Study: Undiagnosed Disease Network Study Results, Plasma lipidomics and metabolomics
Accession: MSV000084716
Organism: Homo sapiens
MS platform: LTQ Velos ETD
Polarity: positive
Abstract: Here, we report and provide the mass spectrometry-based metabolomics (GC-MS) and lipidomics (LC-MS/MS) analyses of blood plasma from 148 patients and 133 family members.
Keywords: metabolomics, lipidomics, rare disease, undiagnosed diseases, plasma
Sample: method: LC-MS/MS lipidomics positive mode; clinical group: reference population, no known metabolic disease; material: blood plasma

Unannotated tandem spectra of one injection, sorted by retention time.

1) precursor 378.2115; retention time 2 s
95.132:10 97.099:39 99.064:49 101.032:19 113.146:21 115.035:36 123.138:22 141.064:26 157.169:38 248.245:18 315.185:13 343.305:13 360.252:60 361.233:100

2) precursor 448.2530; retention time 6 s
97.023:18 99.065:15 109.035:13 113.015:16 115.006:17 122.993:13 157.071:18 169.056:31 204.103:13 318.116:37 371.270:13 413.210:28 430.326:27 431.188:100

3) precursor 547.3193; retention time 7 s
300.228:13 417.274:59 427.334:19 449.192:29 459.398:18 484.228:17 485.276:16 487.270:29 489.331:20 503.425:21 512.359:28 528.723:68 529.466:100 530.393:85

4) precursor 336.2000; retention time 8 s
97.135:13 101.104:10 115.053:11 123.086:7 131.134:10 178.099:8 181.139:8 248.234:7 276.102:13 278.158:15 300.266:9 301.310:13 318.202:100 319.166:46

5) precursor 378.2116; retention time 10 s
99.046:69 101.106:30 111.073:28 113.121:38 115.081:45 123.062:25 141.129:35 155.080:21 157.124:42 159.068:20 248.172:27 343.235:46 360.237:64 361.149:100

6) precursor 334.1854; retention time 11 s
97.009:18 99.098:19 101.081:21 109.120:12 113.032:20 115.089:14 149.047:17 157.087:11 167.173:16 169.123:26 171.114:27 274.210:9 316.160:42 317.144:100

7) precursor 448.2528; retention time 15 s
97.099:14 99.026:17 109.130:14 111.120:13 113.096:11 115.044:15 157.056:13 169.077:26 318.263:30 371.189:13 385.261:12 413.243:40 430.300:34 431.162:100

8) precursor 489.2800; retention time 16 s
359.246:19 369.120:16 391.161:11 401.228:20 412.244:11 429.109:11 431.317:11 443.340:18 453.376:19 454.241:14 471.142:100 472.202:74 480.829:58 489.279:72

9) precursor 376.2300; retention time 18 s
99.047:33 111.120:7 115.125:6 123.150:7 125.141:5 141.096:5 157.030:53 169.053:10 299.261:7 313.110:6 331.186:8 341.202:37 358.242:21 359.158:100

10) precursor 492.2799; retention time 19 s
113.077:16 123.089:32 155.077:10 157.134:24 362.267:43 415.268:11 429.319:10 432.322:34 439.333:11 447.367:12 457.239:39 473.422:14 474.408:100 475.242:94

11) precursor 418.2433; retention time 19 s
123.128:11 275.224:18 305.229:12 319.194:10 321.109:17 342.214:12 359.261:16 361.054:15 373.284:19 375.231:10 383.251:19 384.244:19 401.237:100 402.288:65

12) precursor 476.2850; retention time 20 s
123.108:7 346.299:7 347.188:11 357.124:7 389.265:10 417.228:14 419.252:12 431.208:9 433.220:8 441.423:11 442.211:11 458.437:12 459.281:100 460.225:66

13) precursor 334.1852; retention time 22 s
97.080:35 99.122:18 101.111:30 109.025:22 113.082:25 115.102:22 123.128:15 149.115:24 157.128:22 169.173:18 171.047:33 204.228:15 316.206:50 317.215:100

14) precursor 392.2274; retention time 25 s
97.043:20 99.061:29 113.028:26 115.049:16 123.135:11 157.062:32 169.161:11 171.155:11 329.220:18 341.266:15 356.320:10 357.199:45 374.244:57 375.209:100

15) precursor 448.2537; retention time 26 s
97.021:13 99.062:15 109.052:14 113.120:13 115.061:18 123.054:15 141.072:12 157.057:16 169.074:35 318.153:35 371.218:14 413.247:27 430.108:35 431.188:100

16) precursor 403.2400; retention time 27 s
197.151:8 283.302:23 304.960:10 326.288:16 329.127:23 340.207:8 343.219:21 345.265:8 357.301:13 358.342:10 367.138:13 368.260:8 385.247:100 386.190:86

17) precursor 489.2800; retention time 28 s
255.249:9 283.151:16 359.261:32 369.248:19 391.158:15 401.343:9 415.201:11 429.255:16 431.325:22 443.300:14 454.299:26 471.247:96 472.289:85 480.899:100

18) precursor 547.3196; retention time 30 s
341.000:14 415.274:19 417.317:44 427.219:24 449.072:34 459.484:22 471.319:16 487.334:41 489.309:26 511.465:20 512.296:49 528.669:58 529.423:100 530.340:90

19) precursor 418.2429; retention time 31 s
275.148:7 289.232:11 299.200:9 319.167:8 321.085:8 342.296:8 359.132:19 361.275:13 373.358:9 375.216:10 383.296:9 384.224:10 401.209:100 402.284:64

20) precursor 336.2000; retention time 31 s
99.079:11 115.017:17 123.138:13 131.086:10 179.128:10 222.109:26 245.168:8 248.161:11 276.151:11 300.266:27 301.219:26 318.272:100 319.180:56 336.202:79

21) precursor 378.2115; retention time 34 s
97.049:66 99.056:65 111.081:40 113.111:44 115.142:46 123.130:31 137.153:22 141.108:48 157.087:52 248.171:34 343.209:40 359.671:32 360.431:63 361.170:100

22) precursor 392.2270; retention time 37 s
101.115:13 111.140:12 113.037:33 115.039:13 127.090:11 157.046:28 169.148:10 262.242:13 329.265:13 332.313:11 341.269:9 357.080:37 374.286:57 375.198:100

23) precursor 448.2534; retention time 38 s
97.010:13 99.117:15 113.090:15 115.124:18 123.098:13 141.006:11 157.072:16 169.064:30 318.154:37 371.238:13 403.221:12 413.229:30 430.378:27 431.211:100

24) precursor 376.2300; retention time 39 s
97.122:12 99.052:38 101.057:6 113.038:9 123.103:7 141.025:7 157.064:53 169.152:8 299.099:7 313.261:7 331.263:7 341.141:42 358.376:25 359.185:100

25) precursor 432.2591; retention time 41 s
99.045:5 313.144:10 320.994:6 322.800:10 335.051:9 345.203:8 371.320:6 373.215:13 375.120:7 389.251:7 397.222:10 398.246:7 415.209:65 416.214:100

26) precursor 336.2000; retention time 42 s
99.117:10 101.105:12 113.079:9 115.122:8 204.116:12 222.110:13 276.185:12 278.281:8 290.198:12 292.138:11 300.240:10 301.341:10 318.292:100 319.264:30

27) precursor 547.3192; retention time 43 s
255.123:15 414.982:15 417.305:78 433.319:16 449.033:27 487.291:26 489.270:28 501.373:14 503.366:18 510.879:17 512.258:47 528.781:96 529.442:99 530.298:100

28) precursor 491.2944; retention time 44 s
113.048:23 115.055:12 123.039:29 141.062:11 156.992:21 287.140:13 362.256:43 415.153:13 432.380:34 434.162:11 457.287:39 473.488:16 474.409:100 475.281:90

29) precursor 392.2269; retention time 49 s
99.050:24 111.047:12 113.032:27 115.015:18 123.126:14 149.112:13 157.120:35 329.163:15 341.168:14 357.168:40 373.251:15 374.301:68 375.179:100 392.228:37

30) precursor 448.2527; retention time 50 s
97.018:17 99.099:14 113.004:12 115.000:23 123.062:17 141.102:11 156.986:17 169.056:28 204.163:12 318.188:38 413.281:31 430.388:35 431.174:100 448.249:16

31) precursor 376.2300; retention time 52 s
97.129:12 99.020:37 111.034:6 113.087:9 141.043:7 157.084:52 169.018:10 171.154:5 299.198:8 313.220:7 331.141:7 341.215:39 358.306:22 359.189:100

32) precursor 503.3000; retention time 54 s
264.227:15 371.197:10 373.273:20 383.246:15 405.050:26 415.301:15 443.275:22 445.370:17 457.410:12 459.396:13 468.424:31 484.574:24 485.316:100 486.322:80

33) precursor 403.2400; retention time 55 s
271.226:13 273.075:7 283.243:21 303.309:7 329.180:22 343.154:18 345.281:8 357.287:8 358.299:12 366.748:8 367.363:15 368.311:15 385.301:100 386.303:71

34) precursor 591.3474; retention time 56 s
403.336:18 418.425:20 461.256:68 493.247:22 503.395:21 514.518:18 517.419:20 531.209:38 533.374:44 545.402:18 556.158:48 572.799:29 573.471:100 574.451:47

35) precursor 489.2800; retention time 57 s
269.255:9 357.212:9 359.237:14 369.225:14 401.214:11 429.174:20 431.274:10 444.395:12 453.289:10 454.234:25 471.180:100 472.262:65 478.129:10 480.773:77

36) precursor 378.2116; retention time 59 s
97.056:57 99.093:74 101.091:33 111.074:42 113.146:33 115.134:68 123.067:45 141.116:24 157.132:41 248.139:46 343.279:23 360.280:96 361.170:100 378.212:96

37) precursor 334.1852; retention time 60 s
97.058:42 99.107:19 101.124:26 110.975:15 115.119:25 123.114:12 149.032:16 157.027:33 167.184:14 169.108:27 171.134:34 215.218:15 316.286:59 317.126:100

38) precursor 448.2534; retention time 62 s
97.053:14 99.052:17 109.098:17 113.064:16 115.050:20 123.079:17 141.009:12 157.029:22 169.105:29 318.274:41 371.139:17 413.266:35 430.370:33 431.272:100

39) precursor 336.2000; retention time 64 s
97.129:10 115.115:15 123.136:13 141.095:7 159.194:8 222.205:14 248.228:11 276.270:13 285.052:10 294.284:11 300.306:11 301.183:19 318.229:100 319.240:45

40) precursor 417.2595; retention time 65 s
97.126:6 99.016:13 111.111:5 113.123:7 123.154:10 141.125:5 157.042:9 169.183:5 341.243:13 355.218:7 373.271:9 383.220:22 400.377:17 401.223:100

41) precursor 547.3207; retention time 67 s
123.163:12 417.267:52 427.259:21 449.091:23 459.334:13 470.387:13 485.431:12 487.337:27 489.377:23 503.527:15 512.405:31 528.683:45 529.443:100 530.390:46

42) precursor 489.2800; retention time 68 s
359.195:28 391.069:17 401.206:18 412.229:13 425.365:12 429.327:21 431.311:18 444.663:12 445.414:12 454.302:38 470.507:26 471.306:100 472.325:91 480.934:93

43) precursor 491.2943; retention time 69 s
111.111:13 113.019:19 123.125:22 137.036:11 157.065:23 287.060:13 362.202:53 404.260:14 415.240:22 432.234:26 457.256:48 473.339:23 474.394:100 475.262:78

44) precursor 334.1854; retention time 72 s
101.050:32 111.109:18 113.123:30 123.089:11 149.119:14 157.114:14 167.180:18 169.081:23 171.189:21 187.085:11 274.257:10 299.240:14 316.154:51 317.160:100

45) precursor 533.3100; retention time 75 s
345.243:12 403.312:32 435.085:19 445.251:16 459.279:13 473.354:21 475.222:27 487.399:11 489.237:11 498.226:22 515.221:100 516.354:59 521.894:14 524.862:54

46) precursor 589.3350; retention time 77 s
253.196:18 327.243:18 385.248:17 399.305:21 459.366:81 491.049:48 501.456:22 515.266:26 529.340:47 531.293:31 545.400:19 554.383:28 571.426:100 572.423:48

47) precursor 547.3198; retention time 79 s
343.317:16 417.272:64 427.191:15 449.262:29 459.484:23 470.385:15 471.413:19 487.264:32 489.369:28 502.912:20 512.383:45 528.716:71 529.452:100 530.309:77

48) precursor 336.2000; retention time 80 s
97.124:10 99.053:9 115.069:12 123.152:17 179.144:9 248.216:14 273.296:10 276.207:17 278.143:9 290.179:10 300.206:25 301.142:10 318.208:100 319.136:40

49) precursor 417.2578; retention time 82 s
99.045:13 113.057:9 123.136:8 137.115:5 157.158:10 169.096:6 341.253:15 355.232:9 358.309:7 367.291:4 373.251:9 383.328:27 400.338:22 401.260:100

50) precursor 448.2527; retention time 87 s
97.070:15 99.030:19 109.026:14 113.092:14 123.141:14 141.089:13 169.036:29 318.157:36 371.298:11 385.238:12 413.222:35 429.459:11 430.476:27 431.223:100

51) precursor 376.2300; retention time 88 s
97.069:14 99.105:38 111.115:8 113.057:7 123.049:9 157.058:54 169.045:9 246.096:6 299.227:8 331.258:7 341.252:37 357.221:6 358.360:25 359.151:100

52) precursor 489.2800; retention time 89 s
283.135:17 359.264:27 369.327:17 391.103:14 401.271:23 417.146:13 429.216:26 431.404:17 445.336:14 453.387:17 454.360:28 471.354:100 472.280:100 480.759:67

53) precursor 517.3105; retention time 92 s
123.063:17 255.143:21 269.094:16 300.247:16 311.252:18 387.313:37 419.159:29 429.367:16 457.291:31 459.259:29 482.306:25 499.298:100 500.311:62 508.770:17

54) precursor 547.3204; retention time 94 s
343.390:16 357.184:16 374.244:15 389.081:15 417.305:82 449.075:32 459.271:26 487.266:33 489.358:33 511.201:18 512.207:37 528.725:87 529.403:93 530.315:100

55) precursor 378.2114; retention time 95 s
97.111:45 99.114:68 101.129:29 111.111:25 113.118:45 115.128:56 123.113:21 141.149:32 155.142:16 157.084:48 248.166:44 343.302:24 360.267:91 361.262:100

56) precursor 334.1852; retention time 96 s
97.122:31 99.085:24 101.111:41 109.123:22 113.154:33 115.143:30 123.139:21 149.101:22 157.084:27 169.094:39 171.188:20 299.240:23 316.150:39 317.162:100

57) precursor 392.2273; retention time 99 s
97.082:32 99.021:50 101.046:13 111.077:17 113.030:30 127.134:16 157.197:32 262.225:15 329.246:17 332.232:12 341.161:14 357.146:51 374.372:83 375.195:100

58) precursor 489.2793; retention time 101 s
359.179:20 369.248:15 391.241:15 401.224:21 415.295:14 429.285:24 443.447:15 445.418:17 453.367:16 454.390:17 470.419:17 471.300:94 472.292:84 480.835:100

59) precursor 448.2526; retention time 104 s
97.103:13 99.072:20 113.041:17 115.145:14 123.086:18 141.063:14 157.165:15 169.082:29 187.064:11 318.222:38 381.275:11 413.238:37 430.413:33 431.256:100

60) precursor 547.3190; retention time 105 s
374.289:13 415.329:12 417.314:59 443.285:11 449.257:22 459.271:23 487.229:23 489.397:21 503.381:11 511.192:16 512.337:38 528.697:42 529.420:100 530.317:58

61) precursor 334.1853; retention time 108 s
99.078:14 113.081:20 123.163:14 141.153:10 149.132:13 157.153:17 167.178:20 169.190:32 171.206:38 257.043:10 274.226:9 299.319:13 316.291:56 317.276:100

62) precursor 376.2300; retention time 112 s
97.111:14 99.076:37 111.024:9 113.106:11 115.000:7 123.089:8 125.146:6 141.053:6 157.068:55 169.056:6 299.125:9 341.150:39 358.426:23 359.189:100

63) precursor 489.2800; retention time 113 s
359.294:29 369.336:13 391.060:15 401.253:23 415.315:21 429.260:21 431.410:14 445.305:18 454.359:30 470.720:21 471.496:89 472.336:100 478.095:13 480.873:84

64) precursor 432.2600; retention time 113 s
97.103:4 99.103:4 111.070:5 113.137:5 123.054:5 153.083:4 157.044:5 302.134:5 355.233:4 369.207:6 381.368:4 397.207:12 414.465:14 415.259:100

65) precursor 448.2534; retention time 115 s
97.051:15 99.111:17 109.077:19 113.026:16 115.058:19 123.148:14 157.114:20 169.093:27 204.150:14 318.262:38 385.287:13 413.275:34 430.454:29 431.247:100

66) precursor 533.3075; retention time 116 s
289.111:12 343.098:15 345.133:12 360.386:11 403.248:34 435.056:19 445.295:12 473.254:25 475.293:19 487.266:12 498.288:27 515.193:100 516.262:53 524.794:76

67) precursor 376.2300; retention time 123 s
97.083:10 99.139:36 113.032:9 115.154:6 123.003:8 157.014:53 169.119:11 246.213:5 299.140:9 313.197:6 331.233:7 341.219:38 358.393:23 359.175:100

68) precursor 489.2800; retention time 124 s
359.189:25 391.069:16 399.741:10 401.289:15 415.328:10 427.241:9 429.331:23 431.315:16 443.338:15 453.390:11 454.306:20 471.218:100 472.301:96 480.882:99

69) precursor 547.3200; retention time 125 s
417.272:59 427.244:17 449.177:20 459.292:20 487.224:21 489.285:20 496.098:12 503.445:26 512.305:35 515.577:15 528.611:41 529.404:100 530.351:90 538.851:43

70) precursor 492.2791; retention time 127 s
111.136:19 113.120:20 123.069:19 125.069:10 157.064:21 362.326:44 415.262:12 425.295:13 432.357:23 457.338:27 473.313:19 474.344:100 475.276:85 492.274:72

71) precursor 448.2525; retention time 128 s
97.059:16 99.063:16 109.061:13 113.052:17 115.045:20 123.117:14 141.066:15 157.050:17 169.088:33 318.286:36 371.217:16 413.320:35 430.410:43 431.232:100

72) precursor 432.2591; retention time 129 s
99.132:6 303.217:7 320.920:5 331.226:5 345.221:7 373.259:16 375.140:8 382.332:7 387.414:5 389.327:8 397.421:7 398.273:9 415.264:79 416.247:100

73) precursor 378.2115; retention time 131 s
99.086:18 111.116:8 113.003:12 115.116:15 123.088:11 141.149:11 157.135:15 248.195:11 280.921:8 343.237:7 354.865:13 360.316:22 361.176:30 369.428:100

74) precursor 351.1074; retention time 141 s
193.210:9 211.123:7 237.151:8 263.215:7 286.762:6 291.303:17 293.279:14 305.289:15 309.235:10 315.240:18 319.248:6 323.230:9 332.316:9 333.242:100

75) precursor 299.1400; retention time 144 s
123.093:5 193.195:5 199.152:26 211.235:10 239.166:17 253.163:38 255.284:7 257.204:14 263.265:9 267.220:5 271.186:30 281.155:100 282.163:13

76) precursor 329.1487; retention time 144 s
177.138:4 178.164:4 192.107:10 194.037:6 252.997:10 255.156:4 269.224:4 283.187:12 285.210:12 297.106:100 310.175:6 311.207:32 312.228:6 314.175:5

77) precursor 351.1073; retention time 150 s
123.032:14 137.086:13 171.143:13 179.173:8 193.131:11 237.141:14 289.354:9 291.161:19 293.001:24 305.105:21 309.124:11 315.212:13 319.185:8 333.227:100

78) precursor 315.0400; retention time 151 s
218.999:7 255.182:4 269.263:9 283.028:100 287.165:58 297.167:90 298.206:7

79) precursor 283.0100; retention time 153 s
89.097:58 123.105:3 133.062:92 177.076:100 195.071:24 221.209:11 239.115:13 241.118:4 265.141:30

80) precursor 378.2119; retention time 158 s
99.048:15 101.065:12 113.142:19 115.057:15 123.057:13 141.169:11 157.076:19 248.178:13 290.215:13 318.061:13 346.128:18 360.298:40 361.140:32 378.214:100

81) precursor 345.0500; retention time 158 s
104.992:12 127.015:1 148.997:2 180.978:1 219.039:3 227.068:3 249.049:4 262.898:1 262.981:18 263.122:1 267.060:1 313.021:8 345.047:100

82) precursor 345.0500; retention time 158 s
183.113:4 197.127:4 213.073:4 227.163:3 263.037:100 271.184:5 285.217:8 300.958:6 313.045:41 327.162:20 328.178:48

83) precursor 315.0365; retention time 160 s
187.106:3 219.025:5 233.204:7 255.177:9 283.024:100 287.170:59 297.154:83

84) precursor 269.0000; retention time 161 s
104.992:100 181.083:3 186.912:10 186.995:30 193.131:6 210.052:4

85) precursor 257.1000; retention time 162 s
137.158:10 159.129:39 169.182:8 175.105:72 183.112:12 196.237:10 197.180:24 211.237:21 213.160:15 221.276:10 225.193:22 238.156:17 239.104:100 240.120:16

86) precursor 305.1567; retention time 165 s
133.075:9 175.057:10 191.001:21 217.196:10 227.165:24 245.109:40 247.179:10 259.177:19 261.079:11 263.218:11 269.197:10 273.152:24 287.153:100 288.188:11

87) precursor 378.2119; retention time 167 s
97.100:38 99.109:56 101.132:24 115.081:35 123.154:24 141.142:19 157.109:29 248.168:24 290.198:33 315.143:21 318.111:20 343.229:31 360.245:95 361.179:100

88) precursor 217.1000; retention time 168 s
111.116:8 133.107:15 135.180:11 143.149:9 155.178:21 159.184:32 171.188:17 173.137:100 175.134:54 181.177:12 185.197:8 189.147:44 199.167:96 200.235:10

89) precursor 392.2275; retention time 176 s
97.054:18 99.078:24 113.093:23 115.125:12 123.111:13 157.091:23 329.320:16 332.137:12 337.069:20 357.282:32 360.095:11 373.361:12 374.275:60 375.187:100

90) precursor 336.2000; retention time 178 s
99.084:9 115.157:13 123.056:7 157.036:7 222.152:7 248.217:7 272.093:8 276.278:9 277.185:25 278.224:8 290.324:9 300.254:13 318.210:100 319.174:36

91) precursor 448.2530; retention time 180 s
99.095:14 109.104:12 113.031:12 115.084:13 123.144:14 141.171:12 157.111:17 169.057:26 318.162:36 326.349:13 371.299:14 413.203:42 430.493:38 431.254:100
